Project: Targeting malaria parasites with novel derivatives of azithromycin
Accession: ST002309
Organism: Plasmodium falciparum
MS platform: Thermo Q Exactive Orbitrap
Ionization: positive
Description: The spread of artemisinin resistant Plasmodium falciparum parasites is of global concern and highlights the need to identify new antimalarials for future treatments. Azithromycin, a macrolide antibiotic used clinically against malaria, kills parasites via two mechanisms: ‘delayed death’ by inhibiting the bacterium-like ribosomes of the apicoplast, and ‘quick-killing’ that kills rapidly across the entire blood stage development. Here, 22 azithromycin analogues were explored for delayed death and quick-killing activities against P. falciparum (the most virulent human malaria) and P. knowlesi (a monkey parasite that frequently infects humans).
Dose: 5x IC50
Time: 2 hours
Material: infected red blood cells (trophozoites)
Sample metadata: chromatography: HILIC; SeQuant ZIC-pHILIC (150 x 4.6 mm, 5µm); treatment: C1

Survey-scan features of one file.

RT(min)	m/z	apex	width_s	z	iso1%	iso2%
28.14	340.192	9.0e5	6	2	39	-
28.14	362.241	4.9e5	6	-	-	-
28.14	452.359	3.7e5	18	-	-	-
28.16	100.109	1.7e5	11	-	-	-
28.17	703.498	4.9e5	17	-	-	-
28.17	461.856	4.4e5	6	-	-	-
28.19	340.225	9.9e5	28	2	24	-
28.19	343.306	5.6e5	15	-	-	-
28.20	276.728	2.1e6	40	2	49	-
28.20	566.428	3.9e5	7	-	-	-
28.22	331.254	1.2e6	45	-	-	-
28.22	340.416	1.9e5	7	-	-	-
28.23	363.290	2.5e5	9	-	-	-
28.25	342.266	5.0e5	7	-	-	-
28.31	739.627	1.9e5	32	-	-	-
28.31	121.072	1.9e5	42	-	-	-
28.33	218.154	1.9e5	8	-	-	-
28.33	226.180	1.8e5	13	-	-	-
28.34	231.124	6.6e5	22	-	-	-
28.37	165.066	2.6e5	16	-	-	-
28.44	215.129	7.6e5	24	1	13	-
28.45	122.060	4.1e5	18	1	7	-
28.95	190.086	3.1e5	43	-	-	-
29.33	375.261	4.2e5	27	2	45	-
29.52	151.033	1.7e6	21	1	7	5
